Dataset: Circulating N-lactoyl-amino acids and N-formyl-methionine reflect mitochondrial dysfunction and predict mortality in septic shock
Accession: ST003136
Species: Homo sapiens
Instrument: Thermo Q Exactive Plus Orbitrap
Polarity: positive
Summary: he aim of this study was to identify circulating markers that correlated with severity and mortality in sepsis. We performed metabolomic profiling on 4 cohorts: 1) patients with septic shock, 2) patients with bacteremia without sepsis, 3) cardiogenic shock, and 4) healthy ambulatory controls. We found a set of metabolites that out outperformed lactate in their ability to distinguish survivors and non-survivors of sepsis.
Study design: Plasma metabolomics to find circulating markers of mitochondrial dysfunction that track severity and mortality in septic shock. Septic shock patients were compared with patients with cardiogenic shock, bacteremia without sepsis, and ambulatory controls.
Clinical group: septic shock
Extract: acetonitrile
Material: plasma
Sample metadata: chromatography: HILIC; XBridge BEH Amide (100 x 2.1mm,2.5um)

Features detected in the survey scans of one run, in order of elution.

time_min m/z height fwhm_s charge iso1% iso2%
3.74 98.060 1.2e5 16 - - -
3.74 599.249 1.2e5 8 1 40 -
3.74 136.076 1.2e5 7 - - -
3.74 182.081 1.1e5 19 - - -
3.74 100.039 1.1e5 17 - - -
3.74 180.066 8.0e4 11 - - -
3.74 113.035 7.7e4 12 - - -
3.74 131.082 7.6e4 11 - - -
3.74 145.061 5.9e4 15 - - -
3.74 394.047 5.5e4 15 - - -
3.74 105.034 5.3e4 9 - - -
3.74 93.065 5.2e4 22 - - -
3.74 154.050 5.0e4 15 - - -
3.76 113.060 4.6e5 5 - - -
3.76 188.128 4.1e5 4 - - -
3.76 182.048 3.1e5 4 - - -
3.76 160.097 2.6e5 5 - - -
3.76 142.123 2.3e5 5 - - -
3.76 266.114 2.2e5 5 - - -
3.76 204.087 2.2e5 8 - - -
3.76 99.055 1.9e5 38 - - -
3.76 337.176 1.9e5 7 - - -
3.76 185.038 1.8e5 4 - - -
3.76 86.060 1.6e5 19 - - -
3.76 120.011 1.5e5 30 - - -
3.76 124.112 1.3e5 4 - - -
3.76 169.061 1.2e5 12 - - -
3.76 170.970 1.2e5 4 - - -
3.76 445.596 1.1e5 11 - - -
3.76 153.091 1.1e5 4 - - -
3.76 303.134 1.0e5 12 - - -
3.76 649.323 1.0e5 8 - - -
3.76 98.071 9.6e4 34 - - -
3.76 146.081 8.9e4 10 - - -
3.76 118.050 8.7e4 16 - - -
3.76 238.108 8.2e4 12 - - -
3.76 217.107 8.1e4 13 - - -
3.76 186.076 8.0e4 7 - - -
3.76 90.055 7.8e4 19 - - -
3.76 132.066 7.5e4 19 - - -
3.76 190.107 7.3e4 17 - - -
3.76 135.081 7.3e4 16 - - -
3.76 182.102 7.0e4 8 - - -
3.76 72.081 6.5e4 16 - - -
3.76 171.102 6.4e4 11 - - -
3.76 153.066 6.3e4 42 - - -
3.76 171.077 6.0e4 24 - - -
3.76 403.226 5.6e4 6 - - -
3.76 155.070 5.6e4 36 - - -
3.76 126.055 5.2e4 27 - - -
3.76 255.113 4.9e4 11 - - -
3.76 154.061 4.9e4 32 - - -
3.78 364.197 6.9e5 7 1 17 -
3.78 254.220 3.9e5 7 - - -
3.78 324.146 3.8e5 7 - - -
3.78 130.061 2.4e5 7 - - -
3.78 107.086 1.8e5 7 - - -
3.78 454.316 1.6e5 7 - - -
3.78 256.224 1.5e5 7 - - -
3.78 271.092 1.4e5 6 - - -
3.78 491.166 1.1e5 16 1 27 -
3.78 323.150 1.0e5 6 - - -
3.78 337.253 9.6e4 4 - - -
3.78 187.097 8.8e4 8 - - -
3.78 175.072 8.5e4 8 - - -
3.78 329.160 7.9e4 7 - - -
3.78 268.102 7.5e4 5 - - -
3.78 229.155 7.2e4 5 - - -
3.78 93.070 6.9e4 7 - - -
3.78 95.086 6.5e4 18 - - -
3.78 393.223 6.1e4 6 - - -
3.78 174.113 5.9e4 10 - - -
3.78 582.749 5.8e4 15 - - -
3.78 105.070 5.2e4 6 - - -
3.78 287.139 5.1e4 8 - - -
3.78 143.082 4.6e4 41 - - -
3.78 480.232 4.4e4 14 - - -
3.80 85.028 3.5e5 9 - - -
3.80 121.029 3.3e5 5 - - -
3.80 633.256 3.1e5 9 1 35 -
3.80 153.128 2.5e5 7 - - -
3.80 135.117 2.3e5 7 - - -
3.80 511.374 2.2e5 10 - - -
3.80 347.170 2.1e5 5 - - -
3.80 237.149 2.0e5 5 - - -
3.80 219.138 1.8e5 5 - - -
3.80 311.149 1.8e5 7 - - -
3.80 576.102 1.4e5 5 - - -
3.80 196.061 1.2e5 5 - - -
3.80 327.165 1.0e5 6 - - -
3.80 555.310 8.9e4 5 - - -
3.80 616.405 8.1e4 6 - - -
3.80 272.186 6.4e4 8 - - -
3.80 270.155 6.3e4 6 - - -
3.80 253.128 6.3e4 7 - - -
3.80 387.326 6.2e4 6 - - -
3.82 316.087 8.0e5 9 1 7 -
3.82 128.071 7.2e5 11 1 7 -
3.82 186.113 5.7e5 7 1 10 -
3.82 212.113 4.8e5 9 1 6 -
3.82 180.102 4.3e5 7 1 10 -
3.82 315.090 2.2e5 9 - - -
3.82 150.113 2.0e5 5 - - -
3.82 120.045 1.7e5 5 - - -
3.82 180.087 1.3e5 10 - - -
3.82 252.125 1.1e5 7 - - -
3.82 138.055 1.0e5 24 - - -
3.82 101.071 9.6e4 74 - - -
3.82 97.029 9.4e4 9 - - -
3.82 163.060 8.8e4 6 - - -
3.82 450.176 8.5e4 9 - - -
3.82 243.070 8.3e4 6 - - -
3.82 251.076 6.5e4 7 - - -
3.82 266.106 5.8e4 11 - - -
3.82 194.103 5.7e4 22 - - -
3.82 96.044 4.3e4 42 - - -
3.82 109.029 4.3e4 6 - - -
3.84 201.033 5.1e5 5 - - -
3.84 761.303 4.2e5 10 1 46 10
3.84 244.066 3.4e5 6 - - -
3.84 531.310 2.6e5 6 1 26 -
3.84 266.139 2.4e5 9 1 14 -
3.84 145.050 2.1e5 9 - - -
3.84 570.321 1.7e5 5 - - -
3.84 642.385 1.2e5 5 - - -
3.84 264.054 9.8e4 6 - - -
3.84 127.039 8.0e4 9 - - -
3.84 100.022 7.4e4 5 - - -
3.84 776.314 6.5e4 11 - - -
3.84 482.193 5.2e4 9 - - -
3.84 189.069 4.8e4 6 - - -
3.86 146.118 9.0e5 7 1 8 -
3.86 100.112 3.9e5 11 - - -
3.86 162.055 2.4e5 6 - - -
3.86 305.150 1.7e5 10 - - -
3.86 269.139 1.2e5 5 - - -
3.86 118.065 8.9e4 12 - - -
3.86 203.082 7.3e4 10 - - -
3.86 401.211 5.2e4 6 - - -
3.88 137.046 9.4e5 7 1 6 -
3.88 298.115 5.5e5 6 1 8 -
3.88 488.298 3.7e5 11 1 31 -
3.88 646.416 3.7e5 5 1 37 -
3.88 834.320 3.4e5 6 1 44 -
3.88 166.073 3.2e5 7 - - -
3.88 346.064 2.9e5 6 - - -
3.88 271.075 2.7e5 6 - - -
3.88 269.088 1.7e5 6 - - -
3.88 206.118 1.6e5 9 - - -
3.88 399.326 1.2e5 5 - - -
3.88 629.390 1.2e5 5 - - -
3.88 408.180 1.2e5 12 - - -
3.88 638.235 1.2e5 9 - - -
3.88 651.371 1.2e5 5 - - -
3.88 510.280 1.1e5 6 1 35 -
3.88 176.074 8.6e4 7 - - -
3.88 504.272 8.2e4 9 - - -
3.88 513.300 8.0e4 5 - - -
3.88 698.256 7.2e4 7 - - -
3.88 164.082 7.1e4 16 - - -
3.88 156.077 6.4e4 15 - - -
3.88 254.824 6.4e4 11 - - -
3.88 239.107 5.7e4 12 - - -
3.88 364.142 5.5e4 15 - - -
3.88 317.113 4.4e4 19 - - -
3.88 290.106 4.4e4 10 - - -
3.88 733.320 4.3e4 6 - - -
3.90 348.135 6.2e5 18 1 21 -
3.90 134.060 5.4e5 5 - - -
3.90 319.129 3.7e5 6 - - -
3.90 337.143 2.7e5 12 1 17 -
3.90 482.229 2.0e5 6 1 29 -
3.90 841.278 1.6e5 8 1 47 -
3.90 283.108 1.6e5 11 - - -
3.90 321.042 1.2e5 5 - - -
3.90 568.348 1.2e5 5 - - -
3.90 89.035 1.0e5 12 - - -
3.90 598.266 1.0e5 12 - - -
3.90 173.129 9.7e4 14 - - -
3.90 148.097 9.4e4 5 - - -
3.90 198.862 9.1e4 13 - - -
3.90 162.058 9.1e4 6 - - -
3.90 345.003 8.3e4 6 - - -
3.90 155.045 8.1e4 5 - - -
3.90 256.821 7.8e4 12 - - -
3.90 188.092 7.7e4 9 - - -
3.90 312.155 6.5e4 11 - - -
3.90 590.244 6.2e4 6 - - -
3.90 614.262 5.9e4 12 - - -
3.90 145.032 5.8e4 5 - - -
3.90 98.919 5.7e4 13 - - -
3.90 170.081 5.7e4 21 - - -
3.90 274.165 5.5e4 6 - - -
3.90 856.302 5.0e4 4 - - -
3.90 314.779 4.9e4 11 - - -
3.90 341.009 4.6e4 6 - - -
3.90 263.139 4.5e4 6 - - -
3.90 673.353 4.3e4 5 - - -
3.90 418.143 4.3e4 38 - - -
3.92 80.948 7.1e5 13 - - -
3.92 217.069 4.3e5 8 - - -
3.92 168.066 3.0e5 5 - - -
3.92 82.945 2.8e5 11 - - -
3.92 96.922 2.0e5 13 - - -
3.92 125.071 1.5e5 52 - - -
3.92 369.152 1.1e5 6 - - -
3.92 341.111 1.1e5 4 - - -
3.92 138.907 9.4e4 9 - - -
3.92 196.865 9.0e4 11 - - -
3.92 343.006 8.6e4 8 - - -
3.92 134.027 8.1e4 5 - - -
3.92 263.103 6.8e4 4 - - -
3.92 140.904 6.3e4 10 - - -
3.92 237.087 6.1e4 4 - - -
3.92 112.896 5.5e4 13 - - -
3.92 321.121 5.1e4 10 - - -
3.92 88.022 4.8e4 14 - - -
3.92 718.023 4.7e4 8 - - -
3.92 189.087 4.4e4 5 - - -
3.92 716.025 4.2e4 6 - - -
3.94 152.071 2.6e5 8 - - -
3.94 544.305 2.0e5 5 - - -
3.94 420.204 1.2e5 19 - - -
3.94 219.084 1.0e5 5 - - -
3.94 406.189 6.0e4 10 - - -
3.94 332.161 6.0e4 15 - - -
3.94 172.133 5.8e4 10 - - -
3.94 224.074 5.8e4 6 - - -
3.94 342.169 5.1e4 6 - - -
3.96 162.113 1.5e5 8 - - -
3.96 323.160 6.7e4 10 - - -
3.96 174.998 6.0e4 8 - - -
3.96 317.056 5.9e4 21 - - -
3.96 236.998 5.1e4 6 - - -
3.96 238.071 4.6e4 5 - - -
3.99 158.027 1.3e5 5 - - -
3.99 132.102 5.1e4 23 - - -
4.01 146.060 3.3e5 6 - - -
4.01 73.076 1.7e5 6 - - -
4.01 205.051 4.5e4 6 - - -
4.01 217.082 4.3e4 6 - - -
4.03 199.001 6.6e5 12 - - -
4.03 87.055 5.8e5 6 - - -
4.03 244.154 5.1e5 6 - - -
4.03 428.301 5.0e5 6 1 21 -
4.03 158.154 3.2e5 7 - - -
4.03 104.992 2.4e5 11 - - -
4.03 500.179 1.2e5 15 - - -
4.03 302.196 1.0e5 17 - - -
4.03 611.284 1.0e5 6 - - -
4.03 542.290 9.3e4 5 - - -
4.03 266.114 7.6e4 9 - - -
4.03 403.085 7.0e4 5 - - -
4.05 157.076 4.0e5 6 - - -
4.05 265.035 3.1e5 7 - - -
4.05 536.251 1.4e5 13 1 47 -
4.05 817.340 1.0e5 4 - - -
4.05 633.255 7.8e4 13 - - -
4.05 380.256 7.2e4 5 - - -
4.05 491.107 7.1e4 5 - - -
4.05 139.988 4.6e4 12 - - -
4.05 159.970 4.4e4 10 - - -
4.05 136.062 4.3e4 25 - - -
4.07 431.169 6.8e5 6 1 25 -
4.07 206.095 6.6e5 7 - - -
4.07 130.065 6.3e5 7 - - -
4.07 170.060 5.3e5 5 - - -
4.07 117.057 3.3e5 7 - - -
4.07 143.073 3.0e5 6 - - -
4.07 679.222 2.8e5 5 1 29 -
4.07 587.286 2.7e5 7 1 34 -
4.07 344.102 2.7e5 4 - - -
4.07 701.204 2.7e5 6 1 40 -
4.07 520.255 2.4e5 6 - - -
4.07 115.054 2.2e5 6 - - -
4.07 189.068 2.1e5 6 - - -
4.07 77.038 2.1e5 7 - - -
4.07 142.065 1.6e5 6 - - -
4.07 517.331 1.3e5 6 - - -
4.07 74.023 1.3e5 5 - - -
4.07 333.078 8.8e4 9 - - -
4.07 395.196 4.6e4 6 - - -
4.09 91.054 1.2e6 4 1 14 -
4.09 303.170 7.0e5 9 1 28 -
4.09 475.133 4.6e5 7 - - -
4.09 583.255 4.0e5 14 - - -
4.09 353.170 3.8e5 7 1 18 -
4.09 120.124 2.3e5 5 - - -
4.09 260.047 2.0e5 7 - - -
4.09 608.316 1.3e5 10 - - -
4.09 803.249 1.2e5 9 - - -
4.09 757.271 1.2e5 6 1 77 -
4.09 605.296 1.0e5 6 - - -
4.09 128.107 8.4e4 12 - - -
4.09 336.135 8.3e4 24 - - -
4.09 106.065 4.8e4 8 - - -
4.11 121.078 7.2e5 7 - - -
4.11 781.269 6.5e5 9 1 54 17
4.11 453.152 4.0e5 7 1 27 -
4.11 148.076 3.9e5 6 - - -
4.11 126.012 3.5e5 5 - - -
4.11 79.054 2.7e5 6 - - -
4.11 121.065 2.4e5 7 - - -
4.11 481.244 2.1e5 7 - - -
4.11 164.925 2.0e5 5 - - -
4.11 158.118 1.9e5 10 - - -
4.11 104.062 1.9e5 6 - - -
4.11 304.212 1.5e5 9 - - -
4.11 385.219 1.5e5 8 - - -
4.11 764.323 1.5e5 7 - - -
4.11 228.076 1.4e5 6 - - -
4.11 615.292 1.3e5 9 - - -
4.11 115.075 1.1e5 6 - - -
4.11 408.180 1.1e5 14 - - -
4.11 84.363 9.8e4 8 - - -
4.11 448.078 9.2e4 6 - - -
4.11 119.367 8.4e4 8 - - -
4.11 649.251 8.3e4 10 - - -
4.11 93.065 7.1e4 7 - - -
4.11 128.933 6.1e4 18 - - -
4.13 190.086 1.1e6 7 1 12 -
4.13 253.056 8.6e5 7 1 13 -
4.13 175.079 8.5e5 6 - - -
4.13 207.113 8.3e5 7 - - -
4.13 80.050 5.3e5 60 - - -
4.13 314.150 4.1e5 14 1 25 -
4.13 105.070 3.2e5 6 - - -
4.13 102.046 3.1e5 7 - - -
4.13 171.149 3.1e5 132 - - -
4.13 261.094 2.8e5 7 - - -
4.13 436.122 2.7e5 6 - - -
4.13 144.982 2.3e5 20 - - -
4.13 163.086 2.2e5 7 - - -
4.13 282.027 2.2e5 8 - - -
4.13 387.085 2.2e5 7 - - -
4.13 119.073 2.1e5 7 - - -
4.13 607.312 2.0e5 13 - - -
4.13 174.055 1.8e5 7 - - -
4.13 302.121 1.7e5 8 - - -
4.13 409.067 1.6e5 7 - - -
4.13 853.003 1.6e5 6 - - -
4.13 188.176 1.5e5 36 - - -
4.13 340.127 1.5e5 15 - - -
4.13 170.092 1.5e5 12 - - -
4.13 623.307 1.5e5 7 - - -
4.13 591.253 1.4e5 10 2 72 -
4.13 763.317 1.3e5 8 - - -
4.13 834.318 1.1e5 12 - - -
4.13 301.155 1.1e5 9 - - -
4.13 239.064 1.1e5 13 - - -
4.13 173.081 1.1e5 6 - - -
4.13 172.097 1.0e5 12 - - -
4.13 200.140 1.0e5 12 - - -
4.13 101.079 7.6e4 11 - - -
4.13 323.053 7.5e4 9 - - -
4.13 323.100 7.4e4 14 - - -
4.13 881.387 7.4e4 7 - - -
4.13 120.801 6.8e4 5 - - -
4.13 116.082 6.5e4 15 - - -
4.13 101.035 5.2e4 56 - - -
4.14 247.048 1.0e6 7 1 9 -
4.14 136.076 9.3e5 7 1 11 -
4.14 285.123 6.0e5 13 - - -
4.14 851.005 4.9e5 6 - - -
4.14 85.028 3.6e5 6 - - -
4.14 794.468 3.3e5 6 1 41 -
4.14 234.167 3.3e5 5 - - -
4.14 417.165 3.2e5 12 1 42 -
4.14 397.111 2.4e5 8 - - -
4.14 317.161 2.3e5 34 - - -
4.14 673.353 1.9e5 5 - - -
4.14 191.085 1.9e5 5 - - -
4.14 765.333 1.8e5 12 - - -
4.14 440.117 1.6e5 3 - - -
4.14 275.124 1.5e5 6 - - -
4.14 516.274 1.3e5 5 - - -
4.14 236.171 1.3e5 6 - - -
4.14 146.980 1.1e5 36 - - -
4.14 321.181 1.0e5 8 - - -
4.14 97.040 8.4e4 27 - - -
4.16 646.416 5.3e5 6 1 39 -
4.16 477.213 4.1e5 16 1 36 -
4.16 651.371 3.5e5 7 1 40 -
4.16 296.149 3.2e5 6 - - -
4.16 166.061 2.5e5 9 - - -
4.16 513.299 2.1e5 10 - - -
4.16 214.144 1.7e5 7 - - -
4.16 473.118 1.6e5 10 - - -
4.16 534.312 1.6e5 5 - - -
4.16 290.135 1.3e5 11 - - -
4.16 257.155 1.1e5 5 - - -
4.16 291.031 1.1e5 10 - - -
4.16 345.142 1.0e5 6 - - -
4.16 707.906 1.0e5 5 - - -
4.16 117.114 8.0e4 22 - - -
4.16 758.567 6.8e4 5 - - -
4.16 112.051 6.1e4 9 - - -
4.18 654.229 6.6e5 12 1 40 -
4.18 613.299 3.4e5 8 1 35 -
4.18 154.061 2.7e5 6 - - -
